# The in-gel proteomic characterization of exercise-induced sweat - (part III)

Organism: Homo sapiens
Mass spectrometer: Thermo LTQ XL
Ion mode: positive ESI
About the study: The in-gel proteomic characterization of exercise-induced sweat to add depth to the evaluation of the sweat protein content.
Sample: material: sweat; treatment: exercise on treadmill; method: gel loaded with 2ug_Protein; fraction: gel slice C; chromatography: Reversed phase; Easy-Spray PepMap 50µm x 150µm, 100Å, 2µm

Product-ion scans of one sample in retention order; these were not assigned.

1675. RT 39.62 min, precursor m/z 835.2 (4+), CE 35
idx|mass|RelativeIntensity
1|596.6|21
2|605.3|16
3|758.5|52
4|759.4|35
5|765.3|68
6|780.2|53
7|803.0|62
8|816.4|20
9|817.3|32
10|820.1|21
11|822.0|100
12|932.6|23
13|1008.9|61
14|1045.7|16
15|1065.4|33
16|1203.7|18
17|1282.0|16
18|1291.0|26

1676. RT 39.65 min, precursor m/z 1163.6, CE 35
idx|mass|RelativeIntensity
1|537.4|19
2|555.4|22
3|609.5|43
4|684.5|14
5|702.4|14
6|724.4|12
7|783.5|15
8|795.5|14
9|801.5|21
10|866.5|15
11|912.5|19
12|930.5|32
13|979.7|9
14|1017.4|15
15|1035.7|11
16|1127.6|11
17|1144.6|9
18|1145.6|100

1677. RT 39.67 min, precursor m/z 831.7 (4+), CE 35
idx|mass|RelativeIntensity
1|653.1|22
2|758.5|57
3|759.6|33
4|760.6|24
5|773.2|23
6|780.8|23
7|798.3|23
8|804.4|37
9|814.3|25
10|815.7|19
11|816.7|27
12|817.6|21
13|818.5|100
14|932.5|21
15|1001.2|19
16|1001.9|58
17|1008.9|23
18|1058.1|30

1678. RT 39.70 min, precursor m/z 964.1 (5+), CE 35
idx|mass|RelativeIntensity
1|512.3|4
2|653.5|5
3|738.6|6
4|746.8|8
5|818.5|6
6|903.4|32
7|911.3|11
8|937.3|5
9|941.5|4
10|946.5|7
11|1076.7|5
12|1147.8|9
13|1152.0|19
14|1172.3|4
15|1203.6|15
16|1204.3|100
17|1270.8|5
18|1309.2|5

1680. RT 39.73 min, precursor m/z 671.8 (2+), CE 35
idx|mass|RelativeIntensity
1|276.2|15
2|375.3|25
3|522.3|58
4|532.2|20
5|586.9|100
6|593.5|42
7|641.3|17
8|653.2|36
9|664.4|15
10|750.4|18
11|811.5|33
12|821.3|39
13|926.6|34
14|968.3|31
15|1041.6|54
16|1067.4|39
17|1172.7|81
18|1196.3|15

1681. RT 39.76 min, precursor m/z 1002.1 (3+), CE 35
idx|mass|RelativeIntensity
1|582.4|10
2|780.7|37
3|795.5|11
4|865.1|20
5|866.4|20
6|912.4|12
7|913.2|24
8|921.7|72
9|922.6|10
10|1070.3|13
11|1163.7|100
12|1164.7|43
13|1276.7|16
14|1386.4|10
15|1391.6|11
16|1445.6|27
17|1446.7|10
18|1559.8|12

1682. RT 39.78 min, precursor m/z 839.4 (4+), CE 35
idx|mass|RelativeIntensity
1|758.5|84
2|759.5|18
3|765.0|20
4|767.2|16
5|770.8|81
6|776.0|40
7|808.5|54
8|821.3|28
9|822.2|51
10|826.1|100
11|827.5|14
12|831.0|33
13|854.6|21
14|860.5|32
15|896.5|23
16|959.2|17
17|1016.7|15
18|1299.2|34

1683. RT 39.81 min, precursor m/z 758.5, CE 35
idx|mass|RelativeIntensity
1|367.1|10
2|385.1|20
3|409.2|14
4|453.4|8
5|470.4|19
6|479.7|10
7|480.4|29
8|498.2|89
9|514.3|16
10|538.3|22
11|599.3|15
12|609.2|63
13|627.4|100
14|651.4|9
15|722.3|20
16|740.4|57
17|741.4|21
18|745.6|12

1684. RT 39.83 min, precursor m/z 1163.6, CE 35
idx|mass|RelativeIntensity
1|537.2|17
2|555.3|26
3|609.3|52
4|684.4|19
5|724.4|14
6|783.4|21
7|795.5|15
8|801.5|22
9|866.4|19
10|912.5|24
11|930.6|31
12|979.6|15
13|999.5|14
14|1017.6|17
15|1035.7|19
16|1127.5|19
17|1145.0|38
18|1145.7|100

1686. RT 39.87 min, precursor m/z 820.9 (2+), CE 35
idx|mass|RelativeIntensity
1|310.1|32
2|421.3|10
3|439.3|20
4|496.3|46
5|515.2|22
6|609.4|25
7|628.2|64
8|737.4|39
9|775.2|70
10|866.6|80
11|904.2|35
12|1013.5|78
13|1032.4|11
14|1126.6|20
15|1145.5|100
16|1202.3|47
17|1331.3|82
18|1494.3|36

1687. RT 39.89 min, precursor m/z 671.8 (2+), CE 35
idx|mass|RelativeIntensity
1|375.2|25
2|522.3|58
3|578.3|21
4|586.9|84
5|593.4|39
6|620.8|50
7|625.9|23
8|653.4|95
9|654.4|45
10|662.6|54
11|663.4|19
12|750.4|18
13|811.4|24
14|821.3|47
15|926.4|18
16|968.2|21
17|1041.6|64
18|1172.6|100

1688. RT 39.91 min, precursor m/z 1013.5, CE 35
idx|mass|RelativeIntensity
1|310.2|19
2|350.2|18
3|405.1|22
4|496.2|49
5|591.3|16
6|609.4|55
7|686.4|29
8|704.3|45
9|719.4|38
10|720.4|100
11|737.4|63
12|848.8|18
13|849.6|28
14|867.6|34
15|991.5|33
16|994.8|18
17|995.6|65
18|996.6|18

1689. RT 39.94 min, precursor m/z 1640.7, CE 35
idx|mass|RelativeIntensity
1|498.1|11
2|515.3|21
3|609.4|18
4|611.2|18
5|628.2|91
6|720.6|21
7|737.4|19
8|775.3|39
9|848.4|11
10|866.6|30
11|904.0|27
12|1013.5|17
13|1126.7|25
14|1127.7|34
15|1145.5|100
16|1549.6|13
17|1622.8|31
18|1623.8|55

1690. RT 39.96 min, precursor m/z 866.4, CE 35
idx|mass|RelativeIntensity
1|310.3|6
2|353.2|3
3|496.3|5
4|539.4|4
5|609.3|13
6|702.5|5
7|720.4|5
8|737.4|6
9|812.4|3
10|821.5|4
11|830.6|4
12|831.6|5
13|837.5|19
14|838.5|7
15|845.4|3
16|846.3|5
17|847.5|18
18|848.6|100

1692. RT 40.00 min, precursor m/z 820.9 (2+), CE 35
idx|mass|RelativeIntensity
1|310.3|27
2|439.2|21
3|496.3|43
4|515.3|18
5|609.3|32
6|628.2|65
7|737.5|37
8|775.2|76
9|802.5|15
10|866.4|72
11|904.5|22
12|1013.6|69
13|1126.5|17
14|1145.5|100
15|1202.4|51
16|1330.8|11
17|1331.4|72
18|1494.6|37

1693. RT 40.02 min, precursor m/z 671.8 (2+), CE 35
idx|mass|RelativeIntensity
1|375.3|24
2|522.5|52
3|586.8|100
4|593.6|32
5|635.1|12
6|641.2|16
7|652.7|14
8|653.5|26
9|664.4|14
10|750.3|15
11|811.5|24
12|820.8|14
13|821.5|30
14|926.6|24
15|968.5|25
16|1041.5|60
17|1067.3|18
18|1172.5|98

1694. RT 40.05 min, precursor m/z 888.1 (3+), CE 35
idx|mass|RelativeIntensity
1|601.7|17
2|758.5|13
3|870.4|18
4|871.1|39
5|876.2|16
6|876.9|66
7|924.5|14
8|932.6|14
9|951.4|39
10|1008.9|100
11|1045.7|15
12|1065.2|38
13|1065.8|38
14|1116.0|46
15|1172.7|15
16|1173.4|14
17|1201.1|23
18|1201.9|36

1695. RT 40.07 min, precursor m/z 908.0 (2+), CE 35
idx|mass|RelativeIntensity
1|699.2|8
2|742.3|11
3|760.3|34
4|778.5|9
5|864.7|46
6|865.7|32
7|880.2|74
8|881.1|25
9|889.6|36
10|890.6|40
11|891.5|7
12|1037.1|13
13|1037.7|100
14|1150.7|8
15|1280.8|7
16|1293.8|14
17|1294.7|8
18|1324.6|16

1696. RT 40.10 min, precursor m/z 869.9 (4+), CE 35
idx|mass|RelativeIntensity
1|643.0|8
2|659.0|7
3|688.2|60
4|689.0|8
5|694.5|7
6|699.6|10
7|708.3|21
8|709.2|6
9|732.1|15
10|797.3|7
11|833.7|12
12|851.3|5
13|947.8|9
14|1031.6|100
15|1032.3|81
16|1097.3|20
17|1284.4|5
18|1415.6|14

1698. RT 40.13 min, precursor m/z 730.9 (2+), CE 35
idx|mass|RelativeIntensity
1|407.3|14
2|441.2|8
3|536.3|38
4|623.9|33
5|649.5|15
6|666.4|7
7|683.3|8
8|712.3|8
9|713.2|15
10|778.5|19
11|906.6|26
12|908.5|12
13|925.5|13
14|1020.6|100
15|1054.5|11
16|1133.7|27
17|1201.7|10
18|1314.6|28

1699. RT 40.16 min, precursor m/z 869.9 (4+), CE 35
idx|mass|RelativeIntensity
1|642.8|4
2|659.0|4
3|688.2|36
4|694.5|4
5|699.6|5
6|708.3|11
7|708.9|4
8|731.9|6
9|797.4|4
10|833.7|8
11|851.2|3
12|852.2|3
13|947.5|4
14|1031.8|100
15|1097.3|12
16|1161.8|6
17|1415.6|9
18|1416.6|3

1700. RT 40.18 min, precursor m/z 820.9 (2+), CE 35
idx|mass|RelativeIntensity
1|310.2|33
2|439.3|26
3|496.3|58
4|515.2|28
5|609.2|27
6|628.2|78
7|737.4|58
8|775.2|75
9|802.3|23
10|803.4|22
11|866.6|90
12|904.4|26
13|1013.5|75
14|1126.7|19
15|1145.6|100
16|1202.5|48
17|1331.3|72
18|1494.5|36

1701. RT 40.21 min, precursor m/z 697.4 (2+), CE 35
idx|mass|RelativeIntensity
1|418.3|39
2|508.1|24
3|565.3|100
4|582.3|20
5|583.3|23
6|609.3|24
7|674.8|15
8|678.5|74
9|679.5|80
10|687.7|20
11|688.5|19
12|807.5|24
13|811.0|17
14|829.5|35
15|845.6|15
16|922.5|95
17|1035.6|61
18|1104.5|19

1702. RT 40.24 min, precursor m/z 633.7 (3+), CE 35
idx|mass|RelativeIntensity
1|419.0|12
2|432.8|31
3|433.4|6
4|454.4|8
5|468.4|100
6|482.9|75
7|512.4|9
8|518.5|19
9|615.3|10
10|616.2|8
11|694.5|17
12|701.4|7
13|768.3|8
14|864.5|12
15|935.5|36
16|936.7|13
17|964.7|54
18|965.6|14

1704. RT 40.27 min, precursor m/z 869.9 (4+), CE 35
idx|mass|RelativeIntensity
1|642.8|7
2|658.9|9
3|688.3|73
4|699.7|12
5|708.5|20
6|709.1|5
7|732.0|16
8|797.4|7
9|833.6|9
10|983.2|6
11|1031.5|97
12|1032.3|100
13|1097.1|11
14|1097.8|13
15|1161.8|6
16|1219.3|6
17|1415.6|16
18|1416.7|7

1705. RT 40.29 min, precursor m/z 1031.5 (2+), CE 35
idx|mass|RelativeIntensity
1|736.4|22
2|833.7|56
3|865.6|15
4|890.3|100
5|947.9|16
6|951.6|25
7|964.4|15
8|967.8|14
9|1111.6|48
10|1112.7|17
11|1226.5|28
12|1297.6|42
13|1298.8|16
14|1368.7|33
15|1369.7|20
16|1665.7|60
17|1666.9|56
18|1755.9|16

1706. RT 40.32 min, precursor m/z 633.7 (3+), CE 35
idx|mass|RelativeIntensity
1|351.3|7
2|418.9|11
3|432.9|46
4|468.4|100
5|482.9|73
6|512.4|8
7|518.5|11
8|581.5|8
9|615.2|9
10|694.5|17
11|701.4|9
12|768.0|7
13|864.4|8
14|877.1|7
15|935.6|45
16|936.7|9
17|964.6|60
18|965.7|18

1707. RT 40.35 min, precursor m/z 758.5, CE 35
idx|mass|RelativeIntensity
1|367.3|11
2|385.1|24
3|409.2|17
4|452.3|10
5|453.2|11
6|470.4|32
7|480.3|37
8|496.3|12
9|498.2|89
10|538.2|26
11|599.5|9
12|609.3|66
13|626.7|12
14|627.4|100
15|712.4|9
16|722.4|32
17|740.4|71
18|741.4|30

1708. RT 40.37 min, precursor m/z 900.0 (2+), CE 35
idx|mass|RelativeIntensity
1|640.5|8
2|704.7|11
3|712.5|19
4|770.5|10
5|777.9|12
6|778.7|18
7|841.5|9
8|843.1|19
9|881.3|8
10|882.0|13
11|882.6|12
12|970.6|17
13|971.7|7
14|1069.8|9
15|1087.5|11
16|1279.1|8
17|1279.7|100
18|1280.8|66

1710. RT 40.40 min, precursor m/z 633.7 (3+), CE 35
idx|mass|RelativeIntensity
1|418.8|12
2|432.7|40
3|468.3|100
4|468.9|23
5|482.9|75
6|483.5|20
7|512.6|10
8|518.4|11
9|615.0|11
10|616.1|10
11|694.7|21
12|701.5|12
13|768.3|15
14|864.4|14
15|935.5|53
16|936.6|13
17|964.6|67
18|965.6|21
